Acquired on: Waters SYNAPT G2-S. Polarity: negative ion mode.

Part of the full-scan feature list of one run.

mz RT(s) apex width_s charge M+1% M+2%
665.7165 105 2.6e2 18 - - -
406.7968 105 2.5e2 20 - - -
612.7572 105 2.1e2 10 - - -
276.8980 106 5.8e2 8 - - -
310.8617 106 4.8e2 17 - - -
182.9555 106 3.4e2 24 - - -
298.8292 106 3.1e2 10 - - -
350.8602 106 2.7e2 13 - - -
309.8683 106 2.4e2 15 - - -
353.8600 106 2.2e2 6 - - -
470.8450 106 1.5e2 6 - - -
152.9053 108 8.1e2 15 - - -
241.8839 108 6.3e2 16 - - -
278.8552 108 4.5e2 26 - - -
326.8492 108 4.4e2 15 - - -
477.7804 108 2.6e2 8 - - -
248.9029 108 2.1e2 15 - - -
414.7455 108 2.1e2 11 - - -
394.8446 108 1.7e2 10 - - -
262.8595 109 9.1e2 39 - - -
188.9335 109 6.7e2 8 - - -
207.9198 109 3.3e2 20 - - -
339.8276 109 3.2e2 13 - - -
424.7967 109 3.1e2 7 - - -
304.9100 109 2.6e2 10 - - -
269.2162 109 2.2e2 12 - - -
478.8076 109 1.8e2 14 - - -
163.9417 110 4.3e2 36 - - -
485.7622 110 4.3e2 14 - - -
294.8320 110 3.3e2 8 - - -
455.7899 110 3.2e2 20 - - -
364.8042 110 2.0e2 13 - - -
392.8550 110 1.9e2 18 - - -
326.9020 111 3.2e2 7 - - -
478.7894 111 3.0e2 14 - - -
552.7295 111 2.6e2 5 - - -
206.9178 111 2.5e2 33 - - -
459.7752 111 2.4e2 8 - - -
295.9058 111 2.2e2 9 - - -
457.7648 112 3.3e2 8 - - -
292.8739 112 3.0e2 9 - - -
154.9742 112 2.7e2 18 - - -
365.8852 112 2.6e2 5 - - -
150.9822 112 2.6e2 26 - - -
306.8602 112 2.5e2 7 - - -
164.8982 112 2.2e2 5 - - -
237.9304 112 2.0e2 11 - - -
193.9090 112 1.6e2 5 - - -
337.8641 113 6.0e2 13 - - -
296.8208 113 5.7e2 9 - - -
188.9495 113 4.1e2 40 - - -
218.9836 113 3.9e2 4 - - -
112.9856 113 3.6e2 22 - - -
197.8907 113 3.5e2 15 - - -
191.9373 113 3.3e2 10 - - -
250.9107 113 3.2e2 10 - - -
306.8656 113 2.6e2 7 - - -
182.8966 113 2.5e2 10 - - -
486.7926 113 2.0e2 6 - - -
488.8148 113 1.3e2 8 - - -
231.9341 114 4.4e2 21 - - -
644.7215 114 3.7e2 6 - - -
338.8413 114 3.3e2 16 - - -
443.8400 114 3.0e2 27 - - -
161.9267 114 2.5e2 18 - - -
252.9048 114 2.0e2 13 - - -
335.8875 114 1.8e2 8 - - -
217.8630 115 6.5e2 10 - - -
420.8451 115 3.8e2 20 - - -
187.9419 115 3.6e2 8 - - -
100.9536 115 3.3e2 10 - - -
324.8661 115 2.6e2 13 - - -
667.7152 115 2.5e2 9 - - -
205.9359 115 2.1e2 11 - - -
190.8897 115 2.1e2 10 - - -
455.8050 115 2.0e2 12 - - -
474.7801 115 1.9e2 6 - - -
144.9238 115 1.4e2 6 - - -
298.8261 116 4.4e2 21 - - -
335.8658 116 4.3e2 7 - - -
207.9782 116 3.8e2 13 - - -
242.9475 116 3.1e2 12 - - -
522.7797 116 2.8e2 28 - - -
468.8195 116 2.1e2 26 - - -
154.8938 116 1.7e2 19 - - -
472.8403 117 5.9e2 14 - - -
78.9588 117 3.8e2 5 - - -
341.8388 117 2.6e2 13 - - -
225.8983 117 2.5e2 31 - - -
321.8758 117 2.2e2 14 - - -
104.9283 117 2.1e2 7 - - -
556.7474 117 1.9e2 7 - - -
375.8460 118 6.0e2 26 - - -
158.8933 118 3.9e2 24 - - -
599.7303 118 3.4e2 9 - - -
191.9282 118 3.0e2 28 - - -
451.8007 118 2.4e2 16 - - -
207.9753 118 2.2e2 11 - - -
492.7539 118 2.1e2 7 - - -
143.9378 118 1.7e2 8 - - -
364.8004 118 1.7e2 12 - - -
146.8977 118 1.6e2 5 - - -
168.8874 119 3.2e2 16 - - -
132.8695 119 3.1e2 4 - - -
255.2394 119 1.3e2 14 - - -
168.8903 120 5.5e2 22 - - -
340.8585 120 4.8e2 7 - - -
210.9558 120 2.8e2 11 - - -
570.7201 120 2.4e2 16 - - -
385.8379 120 2.3e2 14 - - -
373.8536 120 2.2e2 12 - - -
409.8292 120 1.9e2 8 - - -
488.7862 120 1.7e2 9 - - -
410.8161 120 1.6e2 11 - - -
299.8290 120 1.5e2 7 - - -
476.7811 121 9.6e2 29 - - -
342.8238 121 6.5e2 14 - - -
352.8652 121 4.0e2 9 - - -
622.7120 121 3.4e2 9 - - -
651.7330 121 2.2e2 11 - - -
391.8913 121 2.2e2 9 - - -
292.8698 121 2.2e2 7 - - -
464.8263 121 2.1e2 15 - - -
381.8019 121 2.0e2 19 - - -
160.8934 122 4.6e2 12 - - -
310.8641 122 4.5e2 13 - - -
159.8932 122 4.4e2 12 - - -
326.8422 122 4.3e2 5 - - -
156.8951 122 3.9e2 12 - - -
404.8533 122 2.9e2 16 - - -
321.8922 122 2.7e2 12 - - -
280.8707 122 2.2e2 9 - - -
443.7841 122 1.2e2 9 - - -
476.7755 124 5.2e2 8 - - -
204.9944 124 2.8e2 16 - - -
379.8213 124 2.7e2 29 - - -
285.9092 124 2.4e2 19 - - -
442.7538 124 2.2e2 7 - - -
233.1546 124 1.6e2 10 - - -
453.7853 125 9.0e2 11 1 28 -
264.8734 125 6.3e2 19 - - -
303.8634 125 5.0e2 16 - - -
278.9054 125 4.2e2 11 - - -
182.9211 125 3.2e2 60 - - -
474.7894 125 2.9e2 6 - - -
342.8406 125 2.7e2 8 - - -
362.8776 125 2.6e2 19 - - -
334.8636 126 5.3e2 17 - - -
228.9612 126 4.9e2 49 - - -
476.8129 126 4.4e2 25 - - -
488.8105 126 3.1e2 6 - - -
118.9664 126 3.0e2 17 - - -
364.8058 126 2.6e2 24 - - -
332.8603 126 2.2e2 14 - - -
540.8246 126 2.0e2 8 - - -
306.8615 126 1.9e2 6 - - -
478.7978 126 1.8e2 11 - - -
170.9422 127 3.3e2 32 - - -
410.8030 127 3.0e2 26 - - -
356.8386 127 2.7e2 7 - - -
599.7129 127 2.2e2 13 - - -
416.7929 127 2.1e2 10 - - -
335.8947 127 1.5e2 7 - - -
482.8102 128 5.2e2 7 - - -
486.7619 128 2.2e2 14 - - -
318.8923 128 2.2e2 25 - - -
316.8713 128 2.2e2 7 - - -
534.8036 128 2.1e2 12 - - -
421.7959 128 2.0e2 4 - - -
324.8728 128 1.9e2 7 - - -
165.9033 128 1.8e2 17 - - -
152.8952 129 1.1e3 44 - - -
453.7968 129 5.9e2 14 - - -
498.7798 129 4.0e2 9 - - -
326.8304 129 3.6e2 13 - - -
339.8297 129 3.4e2 32 - - -
356.8326 129 3.0e2 51 - - -
410.8108 129 2.9e2 7 - - -
638.7030 129 1.9e2 13 - - -
296.8303 129 1.3e2 6 - - -
408.8233 130 8.0e2 20 - - -
263.8645 130 7.5e2 16 - - -
188.9481 130 4.8e2 15 - - -
276.8975 130 4.1e2 18 - - -
484.7897 130 3.1e2 15 - - -
312.8396 130 3.0e2 28 - - -
144.9225 130 2.2e2 25 - - -
398.8389 130 2.2e2 10 - - -
147.8926 130 2.1e2 44 - - -
597.7336 130 2.1e2 12 - - -
136.8625 130 1.6e2 13 - - -
335.8623 131 3.6e2 7 - - -
311.8347 131 3.6e2 16 - - -
99.9251 131 2.6e2 32 - - -
291.8854 131 2.6e2 21 - - -
342.8343 131 2.5e2 7 - - -
508.7523 131 2.2e2 9 - - -
494.7944 131 2.1e2 10 - - -
443.7585 131 1.5e2 9 - - -
443.8321 132 4.6e2 18 - - -
187.9421 132 3.4e2 33 - - -
394.8904 132 3.3e2 15 - - -
478.7772 132 2.8e2 7 - - -
328.8853 132 2.4e2 11 - - -
187.9298 132 2.3e2 9 - - -
292.8710 132 2.1e2 11 - - -
472.8399 133 4.5e2 7 - - -
195.9127 133 3.4e2 16 - - -
457.7642 133 3.4e2 10 - - -
294.8307 133 3.4e2 10 - - -
175.9600 133 3.2e2 30 - - -
164.9290 133 3.0e2 10 - - -
158.8918 133 2.8e2 5 - - -
424.8276 133 2.6e2 8 - - -
264.8837 133 2.5e2 7 - - -
241.9114 133 2.2e2 9 - - -
182.8967 133 2.2e2 11 - - -
184.9344 133 2.1e2 13 - - -
322.8917 133 1.8e2 8 - - -
522.7832 133 1.6e2 8 - - -
376.8488 133 1.4e2 10 - - -
342.8175 134 9.7e2 28 - - -
241.8926 134 3.8e2 35 - - -
540.7589 134 3.1e2 5 - - -
100.9537 134 2.8e2 12 - - -
233.9313 134 2.5e2 30 - - -
457.7929 134 2.1e2 6 - - -
338.8621 135 7.0e2 7 - - -
270.8340 135 2.7e2 8 - - -
492.8256 135 2.3e2 7 - - -
339.8374 135 1.7e2 5 - - -
644.7278 135 1.7e2 11 - - -
162.9333 135 1.6e2 10 - - -
159.8938 136 4.8e2 8 - - -
484.7954 136 3.8e2 13 - - -
554.7375 136 3.4e2 5 - - -
385.8339 136 2.3e2 17 - - -
313.8115 136 2.1e2 12 - - -
500.7838 136 2.0e2 7 - - -
204.9954 136 1.9e2 7 - - -
290.8896 136 1.7e2 6 - - -
186.9309 136 1.4e2 6 - - -
498.7877 137 5.7e2 35 - - -
321.8899 137 2.5e2 16 - - -
453.8185 137 2.5e2 11 - - -
218.9827 137 2.3e2 11 - - -
252.9034 137 1.9e2 26 - - -
180.9009 138 6.4e2 19 - - -
294.8704 138 2.8e2 5 - - -
341.8420 138 2.7e2 18 - - -
332.8715 138 2.4e2 24 - - -
350.8334 138 2.4e2 18 - - -
312.8580 138 1.7e2 7 - - -
261.8517 138 1.5e2 9 - - -
208.9149 138 1.4e2 9 - - -
230.9560 139 4.9e2 7 - - -
180.9129 139 4.0e2 43 - - -
534.8068 139 3.5e2 12 - - -
323.9026 139 3.2e2 19 - - -
410.8135 139 2.5e2 8 - - -
341.8351 139 2.4e2 13 - - -
148.9011 139 2.0e2 8 - - -
540.8192 139 1.7e2 6 - - -
394.8958 139 1.7e2 7 - - -
179.9820 139 1.4e2 9 - - -
218.8694 140 4.0e2 17 - - -
404.8521 140 3.9e2 14 - - -
295.9055 140 3.1e2 15 - - -
602.7959 140 3.0e2 11 - - -
326.8538 140 2.7e2 18 - - -
451.7891 140 2.4e2 13 - - -
346.8924 140 2.2e2 11 - - -
488.8098 140 1.8e2 12 - - -
554.7116 140 1.7e2 10 - - -
554.7495 140 1.5e2 14 - - -
316.8713 140 1.5e2 5 - - -
486.7684 141 4.4e2 20 - - -
188.9504 141 3.6e2 20 - - -
179.9364 141 2.7e2 12 - - -
344.8252 141 2.4e2 11 - - -
233.1556 141 2.4e2 12 - - -
311.1692 142 5.0e2 6 - - -
310.8576 142 3.4e2 12 - - -
466.8129 142 2.5e2 9 - - -
269.2132 142 2.0e2 18 - - -
474.7890 142 1.8e2 13 - - -
196.8856 144 1.1e3 69 1 17 -
472.8398 144 6.3e2 8 - - -
521.7692 144 5.0e2 13 - - -
164.8967 144 4.1e2 31 - - -
556.7243 144 3.5e2 9 - - -
334.8859 144 3.3e2 8 - - -
332.8673 144 2.7e2 13 - - -
192.9310 144 2.7e2 27 - - -
336.8781 144 2.3e2 9 - - -
150.9172 145 6.0e2 26 - - -
164.8940 145 4.0e2 17 - - -
523.7783 145 3.3e2 16 - - -
289.8868 145 2.7e2 33 - - -
332.8605 145 2.5e2 16 - - -
350.8632 145 2.3e2 12 - - -
138.9079 145 2.2e2 19 - - -
484.7860 145 2.2e2 11 - - -
297.1539 145 2.1e2 12 - - -
297.9023 145 2.0e2 7 - - -
362.8787 145 1.9e2 8 - - -
326.9047 146 6.6e2 13 - - -
338.8656 146 4.2e2 13 3 75 -
396.8429 146 3.5e2 25 - - -
161.8940 146 3.4e2 13 - - -
388.8732 146 2.6e2 34 - - -
136.8624 146 2.5e2 9 - - -
104.9279 146 2.3e2 38 - - -
486.7894 146 2.2e2 23 - - -
183.9134 146 2.1e2 17 - - -
150.9829 147 2.4e2 17 - - -
297.8324 147 2.2e2 6 - - -
432.7985 147 1.7e2 11 - - -
478.7727 147 1.5e2 10 - - -
262.8945 147 1.0e2 5 - - -
421.7998 148 2.4e2 10 - - -
482.8140 148 2.4e2 13 - - -
492.7827 148 2.0e2 13 - - -
295.8323 148 1.3e2 13 - - -
96.9598 149 7.6e2 18 - - -
304.9175 149 5.1e2 9 - - -
309.8661 149 3.5e2 9 - - -
335.8631 149 3.2e2 25 - - -
229.8752 149 2.4e2 15 - - -
570.7269 149 2.0e2 7 - - -
441.7925 149 1.5e2 6 - - -
589.7731 149 1.5e2 19 - - -
362.7855 150 3.5e2 5 - - -
420.7940 150 2.6e2 18 - - -
170.9435 150 2.6e2 12 - - -
225.8981 150 2.4e2 33 - - -
456.7587 150 2.3e2 7 - - -
158.8926 150 2.2e2 9 - - -
601.7246 150 2.0e2 6 - - -
599.7206 151 4.3e2 10 - - -
182.9532 151 2.6e2 18 - - -
181.8975 151 2.3e2 12 - - -
478.8054 151 2.1e2 14 - - -
454.7894 151 2.0e2 11 - - -
303.8681 151 1.9e2 8 - - -
164.9282 151 1.7e2 9 - - -
408.8299 152 5.3e2 14 - - -
132.8676 152 4.8e2 29 - - -
296.8207 152 3.7e2 19 - - -
297.8272 152 3.5e2 26 - - -
308.8554 152 3.4e2 8 - - -
324.8623 152 2.7e2 7 - - -
667.7029 152 2.5e2 7 - - -
147.9417 152 2.3e2 10 - - -
396.8371 152 2.2e2 12 - - -
394.7883 152 1.4e2 11 - - -
437.8129 153 4.3e2 11 - - -
484.7945 153 3.2e2 35 - - -
622.7161 153 2.6e2 10 - - -
392.8539 153 2.1e2 19 - - -
338.8603 154 7.8e2 24 - - -
375.8464 154 6.4e2 16 - - -
437.8182 154 4.6e2 25 - - -
554.7265 154 4.1e2 8 - - -
353.8532 154 2.1e2 13 - - -
459.7549 154 1.9e2 10 - - -
407.8142 154 1.7e2 10 - - -
496.7913 154 1.4e2 10 - - -
480.7798 154 1.3e2 10 - - -
163.9423 155 3.5e2 6 - - -
537.7512 155 2.8e2 8 - - -
324.8466 155 2.0e2 11 - - -
205.9341 155 1.8e2 16 - - -
443.7612 155 1.6e2 18 - - -
472.7665 155 1.1e2 6 - - -
166.9108 156 5.6e2 28 - - -
291.8854 156 3.8e2 10 - - -
365.8877 156 3.5e2 20 - - -
211.9084 156 3.1e2 27 - - -
233.9336 156 3.0e2 25 - - -
476.8159 156 2.8e2 16 - - -
328.8283 156 2.6e2 12 - - -
381.8015 156 2.5e2 11 - - -
115.9204 156 2.1e2 24 - - -
171.0124 156 1.5e2 8 - - -
195.9049 156 1.5e2 11 - - -
534.8118 157 4.2e2 7 - - -
486.7714 157 3.6e2 17 - - -
328.8905 157 3.6e2 8 - - -
540.8217 157 2.7e2 11 - - -
357.8400 157 2.5e2 18 - - -
365.8941 157 2.4e2 12 - - -
206.9170 157 1.7e2 9 - - -
472.8354 158 6.8e2 19 - - -
309.8585 158 3.6e2 16 - - -
638.7070 158 3.0e2 11 - - -
421.7991 158 2.7e2 16 - - -
356.8300 158 2.6e2 12 - - -
344.8215 158 1.8e2 7 - - -
364.7982 158 1.7e2 5 - - -
